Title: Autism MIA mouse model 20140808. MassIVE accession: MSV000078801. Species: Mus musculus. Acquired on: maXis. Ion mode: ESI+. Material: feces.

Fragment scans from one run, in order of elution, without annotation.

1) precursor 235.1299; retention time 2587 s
mz = [235.131,132.990,162.128,216.137,224.909,212.009,233.079,211.823]
ab = [10000,3088,2942,2793,2500,2427,2133,1617]

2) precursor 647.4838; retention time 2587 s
mz = [509.455,645.494,644.502,628.599,644.455,301.678,159.061,211.202,645.389,163.114,307.181,330.200,337.239,630.631,219.076,510.453,234.066,337.276]
ab = [10000,8928,5507,5443,5443,3860,3672,3543,3482,3417,3356,3291,3228,3228,3102,3102,3038,3038]

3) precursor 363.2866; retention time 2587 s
mz = [363.286,249.160,315.284,348.321,90.976,137.089,361.225,197.126,339.742,238.249,361.268,314.039,263.052,140.984,351.714,347.294,361.174,290.107]
ab = [10000,3035,2976,2976,2917,2856,2798,2678,2678,2500,2500,2440,2380,2322,2202,2142,2084,1904]

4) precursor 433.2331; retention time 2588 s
mz = [433.227,155.015,263.239,337.273,109.108,431.331,408.286,422.257,209.244,141.130,173.020,264.234,322.217,338.282,369.195,351.177,431.190,271.799]
ab = [10000,8428,7026,6445,6113,4958,4712,4463,4133,3718,3718,3718,3555,3555,3555,3472,3472,3306]

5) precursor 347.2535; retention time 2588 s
mz = [347.255,262.124,123.052,345.243,344.096,255.232,217.094,345.189,154.970,237.222,275.285,345.299,175.006,333.159,72.988,230.832,248.874]
ab = [10000,2191,1992,1992,1674,1633,1554,1514,1434,1394,1355,1274,956,916,239,239,239]

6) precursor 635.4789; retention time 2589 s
mz = [635.482,633.463,158.966,214.166,564.491,202.155,633.421,187.098,633.516,337.238,496.443,567.335,304.150,352.253,633.877,487.755,495.437,168.099]
ab = [10000,9066,7289,6732,6170,5889,5793,5512,5236,5141,5141,5141,5048,5048,5048,4767,4674,4581]

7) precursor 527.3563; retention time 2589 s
mz = [527.357,341.297,525.294,459.347,184.074,250.084,303.197,193.820,404.275,422.258,524.329,108.001,441.233,260.061,291.220,525.444,109.104,112.075]
ab = [10000,4971,3918,3508,3333,2866,2866,2690,2690,2690,2690,2632,2632,2573,2573,2573,2515,2397]

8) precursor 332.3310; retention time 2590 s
mz = [332.331,119.081,290.931,230.903,280.926,241.261,223.091,282.922,240.264,306.286,284.302,202.868,307.038,275.120,168.091]
ab = [10000,4509,4016,3770,3770,3606,3115,3032,2952,2952,2869,2705,2458,1885,492]

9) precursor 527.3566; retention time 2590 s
mz = [527.361,303.072,228.824,525.297,475.207,144.079,131.976,360.728,155.017,228.139,98.987,258.151,525.373,399.189,423.329,436.285,454.314,232.060]
ab = [10000,4443,4375,4307,4167,4097,4028,4028,3958,3750,3682,3682,3542,3472,3472,3472,3472,3333]

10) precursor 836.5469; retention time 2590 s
mz = [651.534,652.533,652.583,184.080,653.544,833.587,704.625,788.471,404.122,832.599,829.580,649.529,264.179,369.299,147.148,500.311,784.518,121.106]
ab = [10000,7153,7153,6694,6694,6328,6148,5320,5137,5137,4954,4861,4770,4587,4404,4404,4404,4311]

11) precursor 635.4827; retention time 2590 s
mz = [635.486,337.232,633.443,620.448,495.431,567.272,349.893,496.437,188.108,185.136,619.474,345.961,599.409,565.486,570.256,427.845,501.187,515.344]
ab = [10000,4136,3669,3022,2517,2410,2266,2158,2051,2014,2014,1979,1979,1942,1907,1870,1870,1870]

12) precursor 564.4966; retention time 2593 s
mz = [562.436,564.493,562.853,499.318,562.347,156.041,282.196,562.509,561.876,202.117,226.951,388.346,533.420,294.930,360.358,457.303,520.248,362.924]
ab = [10000,7891,6709,6147,5405,3850,3416,3354,3291,3230,3230,3230,3230,3167,3105,3105,3044,2981]

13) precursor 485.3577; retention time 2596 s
mz = [485.359,482.373,415.316,351.227,483.377,482.826,202.118,187.037,201.053,229.139,467.297,482.268,482.239,217.085,333.046,323.188,403.215,139.131]
ab = [10000,4478,4402,2947,2500,2090,2015,1940,1940,1903,1865,1865,1829,1791,1791,1754,1680,1642]

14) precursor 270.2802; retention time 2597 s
mz = [270.281,158.187,268.100,221.126,164.045,268.207,211.991,268.325,174.062,167.110]
ab = [10000,2123,1887,1840,1792,1746,1510,1510,1415,1273]

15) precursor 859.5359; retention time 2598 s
mz = [859.535,208.003,651.525,415.309,472.379,146.979,441.324,674.515,457.244,532.350,422.155,856.662,184.079,226.951,632.794,262.240,527.215,775.985]
ab = [10000,9634,9150,8784,7805,7687,6589,6466,6342,6218,6100,6100,5976,5976,5976,5853,5611,5611]

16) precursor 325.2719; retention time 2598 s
mz = [325.268,323.133,252.179,266.115,280.952,289.769,278.945,323.278,276.206,256.116,308.199,187.228,187.979]
ab = [10000,4753,4099,3689,3606,3606,3525,3525,2788,2295,1803,901,492]

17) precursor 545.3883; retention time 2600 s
mz = [545.382,501.192,502.190,254.151,188.097,506.517,141.104,268.177,340.249,264.182,524.516,503.217,190.993,220.955,125.130,353.944,477.176,542.534]
ab = [10000,3940,3484,2981,2827,2778,2676,2676,2676,2627,2627,2576,2374,2374,2323,2323,2273,2273]

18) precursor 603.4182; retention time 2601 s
mz = [603.414,600.455,601.472,600.379,327.184,435.223,413.385,104.107,584.298,600.817,132.924,504.233,601.383,550.282,211.138,555.261,601.423,137.057]
ab = [10000,2715,2465,2036,1929,1929,1821,1786,1750,1750,1714,1714,1714,1678,1608,1608,1571,1536]

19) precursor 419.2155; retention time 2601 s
mz = [419.216,389.299,351.229,316.185,92.904,165.091,125.937,301.195,352.234,389.331,123.044,264.240,274.273,155.017,187.103,299.256,417.357,353.225]
ab = [10000,7798,6499,5200,4800,4700,4500,4299,4299,4299,4099,4099,4099,3999,3999,3999,3999,3899]

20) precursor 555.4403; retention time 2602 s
mz = [485.345,553.414,467.411,351.230,308.294,207.107,416.354,193.118,466.448,494.382,338.293,487.272,389.333,553.363,133.004,137.064,460.950,244.055]
ab = [10000,9426,8709,8426,8143,7857,7570,7426,7426,7426,7000,7000,6857,6857,6713,6713,6713,6570]

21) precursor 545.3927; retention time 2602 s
mz = [545.397,501.211,220.953,218.109,528.390,202.121,542.523,258.144,543.623,478.129,543.368,196.069,164.930,203.134,543.414,524.503,437.199,188.111]
ab = [10000,6372,5386,4834,4724,4614,3901,3516,3516,3406,3406,3296,3242,3242,3242,3186,3132,3022]

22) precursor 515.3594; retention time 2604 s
mz = [515.352,513.380,513.439,144.087,493.260,252.145,458.333,512.346,449.378,500.360,204.130,457.380,508.829,196.120,306.189,265.111,213.140,377.232]
ab = [10000,2842,2615,2159,2008,1970,1932,1895,1855,1818,1780,1780,1780,1742,1742,1704,1628,1628]

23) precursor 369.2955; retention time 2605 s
mz = [369.293,366.260,299.201,324.334,329.306,119.062,161.125,367.376,367.143,130.994,171.085,141.078,308.287,223.264,257.231,367.345,187.043,367.279]
ab = [10000,1666,1571,1506,1443,1410,1410,1410,1378,1346,1346,1282,1250,1218,1154,1154,1058,1058]

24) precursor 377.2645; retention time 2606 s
mz = [377.266,375.324,181.103,184.077,322.213,338.030,361.295,319.237,317.240,199.113,364.208,375.295,106.066,172.114,198.850,225.220,239.987,317.279]
ab = [10000,1865,1237,1193,1107,1107,1107,1063,1041,998,998,976,933,889,803,759,737,737]

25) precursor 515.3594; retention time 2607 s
mz = [515.356,512.324,513.393,178.039,282.257,151.043,266.706,366.873,445.240,184.066,243.952,377.313,202.113,428.376,254.160,494.365,200.899,513.384]
ab = [10000,3472,3235,2942,2883,2825,2825,2825,2825,2764,2764,2764,2705,2646,2588,2588,2529,2529]

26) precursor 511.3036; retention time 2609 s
mz = [511.308,219.123,509.385,509.419,203.131,377.249,149.128,185.139,188.108,355.209,476.388,139.111,424.348,202.115,454.234,78.098,378.250,156.136]
ab = [10000,5596,5542,4404,3264,3162,2798,2747,2695,2695,2695,2642,2642,2590,2590,2539,2435,2383]

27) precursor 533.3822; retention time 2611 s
mz = [533.383,531.360,531.367,530.457,313.229,531.567,123.077,186.128,286.179,386.198,387.285,507.260,519.153,530.349,299.084,281.052,420.294,506.597]
ab = [10000,3757,2781,2159,1598,1538,1390,1390,1390,1361,1361,1361,1361,1361,1301,1272,1243,1243]

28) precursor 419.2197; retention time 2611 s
mz = [416.318,137.059,155.008,233.738,197.908,293.218,165.163,127.124,299.259,389.315,402.330,349.216,360.298,245.215,353.260,390.351,405.335,416.208]
ab = [10000,7328,6395,6395,6281,5581,5233,5119,5119,4767,4538,4305,4305,4188,4188,4188,4071,4071]

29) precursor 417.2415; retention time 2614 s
mz = [415.312,127.147,224.194,166.192,415.373,138.134,153.078,109.106,147.119,227.161,173.093,151.096,351.255,377.309,415.266,151.148,369.872,265.253]
ab = [10000,5854,5493,5225,4775,4504,4504,4324,4233,4143,4055,3965,3965,3875,3784,3694,3694,3604]

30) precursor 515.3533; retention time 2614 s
mz = [515.350,513.317,513.411,512.306,190.974,144.077,238.118,377.282,434.265,202.130,145.093,210.137,372.339,235.129,254.150,300.233,236.803,381.302]
ab = [10000,4460,4189,3242,2747,2207,2207,2207,2207,2162,2117,2028,2028,1982,1982,1982,1937,1892]

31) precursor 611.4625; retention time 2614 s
mz = [611.455,355.067,608.451,609.435,609.312,569.188,573.418,347.116,571.292,609.593,244.123,517.305,536.262,609.519,198.976,480.292,483.382,488.229]
ab = [10000,6362,5776,4385,3369,3049,2888,2566,2566,2512,2460,2460,2406,2406,2354,2354,2354,2354]

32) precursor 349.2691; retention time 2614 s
mz = [347.254,292.307,189.132,333.174,347.288,332.151,347.183,150.972,285.238,306.275,349.272]
ab = [10000,3164,2993,2825,2598,2147,2034,1921,1808,1694,1638]

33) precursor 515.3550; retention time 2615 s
mz = [515.352,513.360,513.417,377.244,378.243,109.104,443.190,251.145,473.327,284.131,367.997,475.133,511.838,158.095,304.150,378.257,512.293,230.186]
ab = [10000,2935,2856,2664,2278,2008,1969,1815,1815,1699,1699,1699,1699,1660,1660,1660,1621,1583]

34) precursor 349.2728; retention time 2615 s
mz = [349.268,347.259,218.083,307.275,347.176,334.322,123.092,346.713,340.997,343.746,346.206,176.987]
ab = [10000,5674,3176,2905,2837,2703,2568,2500,1959,1824,1216,1081]

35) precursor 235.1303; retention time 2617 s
mz = [202.121,160.066,187.885,233.100,223.888,222.003]
ab = [10000,8644,6104,6104,4410,3730]

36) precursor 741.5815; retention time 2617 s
mz = [184.072,741.576,605.554,670.619,599.553,739.539,738.542,737.527,739.581,383.304,603.536,272.839,697.973,308.299,609.342,122.092,471.425,707.493]
ab = [10000,8481,7471,4944,4158,4158,3989,3933,3765,3428,3147,3091,3035,2922,2922,2810,2810,2698]

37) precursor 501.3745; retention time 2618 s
mz = [216.143,499.366,201.112,224.146,431.381,230.152,184.007,202.118,386.999,499.283,192.036,217.146,158.963,201.048,274.259,188.108,190.127,194.114]
ab = [10000,9180,7453,6637,5910,5453,5184,4816,4816,4816,4547,4453,4363,4363,4363,4000,4000,3908]

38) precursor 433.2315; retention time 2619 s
mz = [433.235,337.271,263.237,417.248,134.824,344.960,111.081,203.123,270.228,173.030,95.084,337.342,431.361,223.168,311.124,155.005,257.145,313.275]
ab = [10000,6704,4541,3459,3406,3352,3298,3188,3027,2974,2920,2920,2864,2756,2756,2703,2649,2649]

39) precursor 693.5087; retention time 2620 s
mz = [693.505,690.486,184.071,691.520,281.115,311.296,374.275,691.456,656.505,689.490,338.274,431.208,640.441,690.593,550.525,121.101,123.116,215.141]
ab = [10000,5000,4717,4490,3010,3010,2954,2954,2783,2783,2727,2727,2727,2727,2671,2615,2500,2500]

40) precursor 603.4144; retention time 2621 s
mz = [603.418,289.299,251.186,217.185,240.166,600.477,601.405,425.164,601.440,218.141,230.159,175.019,321.133,342.210,601.421,147.117,179.213,241.122]
ab = [10000,3333,3169,2952,2952,2952,2788,2568,2568,2515,2515,2458,2458,2458,2458,2295,2295,2295]

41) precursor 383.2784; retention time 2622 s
mz = [383.276,381.298,276.140,221.952,381.266,245.224,151.111,368.325,288.211,322.996,176.146,380.265,261.088,265.143,188.110,303.685,300.267,270.005]
ab = [10000,2172,1842,1710,1611,1514,1448,1415,1349,1250,1217,1217,1151,1086,1020,954,921,789]

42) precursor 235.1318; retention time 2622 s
mz = [176.107,222.901,232.927,189.874]
ab = [10000,7398,3401,2199]

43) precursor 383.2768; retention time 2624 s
mz = [383.278,381.302,209.072,342.913,121.097,111.115,209.126,351.277,338.351,367.120,367.356,164.828,298.856,265.833,324.326,133.105,229.152,381.146]
ab = [10000,3201,1866,1600,1360,1281,1227,1200,1093,1093,1067,1040,1040,1013,1013,987,987,987]

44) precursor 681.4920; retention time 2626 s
mz = [681.487,679.484,678.473,539.556,538.512,679.398,282.300,157.119,259.160,303.203,538.580,664.643,347.167,406.055,639.474,637.193,678.605,679.537]
ab = [10000,7695,6572,5171,3821,3484,3315,3035,2979,2866,2866,2810,2698,2698,2698,2642,2585,2472]

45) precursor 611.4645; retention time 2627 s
mz = [611.468,609.453,609.385,239.091,332.271,220.958,395.234,569.191,608.385,287.991,365.187,292.225,105.071,596.462,218.172,372.090,241.088,175.142]
ab = [10000,6069,3582,3035,2786,2637,2637,2588,2588,2488,2488,2438,2339,2339,2289,2289,2239,2189]

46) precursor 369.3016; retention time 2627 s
mz = [369.297,367.283,142.086,132.100,324.327,323.265,132.116,203.985,111.079,348.310,367.333,367.158,294.264,357.292,135.115,301.216,367.249,279.265]
ab = [10000,4492,3174,3113,3113,2993,2455,2335,2216,2096,1976,1917,1857,1677,1616,1497,1317,1138]

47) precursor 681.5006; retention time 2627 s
mz = [681.490,679.492,678.466,489.390,167.975,495.182,679.456,419.003,677.982,679.972,202.062,264.266,609.622,678.334,326.310,212.171,515.385,563.460]
ab = [10000,8218,5195,4341,4263,4031,3953,3877,3799,3799,3721,3721,3721,3721,3567,3489,3489,3489]

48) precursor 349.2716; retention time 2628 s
mz = [349.274,347.280,127.113,123.912,94.950,346.950,278.007,181.941,347.165,204.838,185.136]
ab = [10000,1438,1338,1237,1003,1003,970,703,569,468,201]

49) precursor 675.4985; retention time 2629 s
mz = [673.453,672.529,671.520,673.516,622.742,351.241,349.131,603.350,318.062,107.045,186.150,216.137,249.154,267.177,466.186,662.058,155.144,361.227]
ab = [10000,9136,7153,6982,4915,4741,4482,4482,4397,4312,4312,4224,4224,4224,4224,4224,4138,4138]

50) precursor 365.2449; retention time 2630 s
mz = [365.244,363.285,151.094,147.119,158.954,279.165,362.274,318.214,363.240,348.306,358.146,119.077,363.339,226.939,297.946,308.196,361.953,131.105]
ab = [10000,6177,5796,3057,3057,2930,2866,2739,2739,2421,2421,2166,1975,1910,1847,1720,1083,701]

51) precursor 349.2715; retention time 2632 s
mz = [349.271,215.757,168.985,301.195,315.228,154.970,264.276,333.203,342.666,337.682,286.196,159.915,194.846,160.966,270.175,332.162,347.005,316.815]
ab = [10000,639,592,533,509,497,473,461,461,450,438,426,426,402,402,402,379,367]

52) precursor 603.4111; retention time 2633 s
mz = [603.408,601.453,600.465,226.945,137.064,218.144,353.263,411.362,353.200,410.475,455.375,518.373,600.410,277.166,367.311,471.330,369.299,533.421]
ab = [10000,3870,3511,2976,2798,2798,2739,2739,2678,2678,2678,2620,2620,2559,2559,2440,2380,2380]

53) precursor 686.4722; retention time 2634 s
mz = [686.476,684.524,377.243,164.006,546.475,523.473,311.700,255.757,517.336,308.192,643.419,683.454,684.483,111.121,120.967,684.007,181.055,373.276]
ab = [10000,3806,3433,3396,3059,2947,2537,2462,2239,2164,2090,2052,2052,2015,2015,1978,1940,1865]

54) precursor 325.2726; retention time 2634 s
mz = [278.969,197.079,167.790,278.936,136.118,259.773,323.183,281.259,287.132,280.965,284.288,238.895]
ab = [10000,8595,8067,8067,7544,7017,7017,6317,6317,6139,4911,4211]

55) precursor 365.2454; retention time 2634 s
mz = [365.242,363.239,125.134,347.316,363.294,325.108,362.240,158.964,226.960,282.955,150.122,363.156,324.029,275.773,363.202,154.968,230.983,344.078]
ab = [10000,7617,6431,6309,5952,5479,5479,5239,5239,5117,5000,5000,4644,4524,4404,4285,4167,3928]

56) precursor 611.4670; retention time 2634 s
mz = [609.447,611.463,476.330,144.940,202.132,569.196,165.099,608.511,238.974,529.263,332.271,608.468,609.202,609.244,501.207,541.201,283.032,497.402]
ab = [10000,9419,4275,4204,4131,4058,3984,3840,3767,3696,3623,3623,3623,3623,3406,3333,3262,3262]

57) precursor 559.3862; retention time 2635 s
mz = [559.388,559.380,557.379,557.510,423.173,556.415,557.299,555.383,155.069,478.520,128.056,198.978,270.287,240.273,459.133,208.227,538.502,365.267]
ab = [10000,7598,5518,5039,4961,4880,4561,4319,4160,4080,3999,3999,3999,3840,3760,3679,3679,3601]

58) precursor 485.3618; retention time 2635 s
mz = [485.361,483.335,482.299,466.817,464.483,482.377,351.217,137.057,133.093,361.257,483.379,66.067,416.313,230.171,424.401,218.147,201.079,351.296]
ab = [10000,2057,1719,1521,1465,1437,1409,1381,1353,1353,1353,1324,1240,1212,1212,1127,1042,1042]

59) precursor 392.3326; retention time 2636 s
mz = [392.335,155.012,263.258,212.751,325.276,137.103,295.227,235.148,351.248,252.204,323.160,363.312,135.115,266.284,375.295,390.268,189.124,201.155]
ab = [10000,6089,4565,3696,3479,3406,3406,3333,3333,3188,3115,2971,2898,2827,2754,2754,2681,2681]

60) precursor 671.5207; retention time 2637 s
mz = [671.515,669.455,669.502,669.480,509.462,173.135,382.304,669.511,527.203,389.278,563.345,650.120,164.012,314.240,349.285,425.336,132.013,133.105]
ab = [10000,5645,5645,4302,3655,3494,3494,3279,3225,3171,3118,3064,3010,2957,2903,2795,2742,2742]
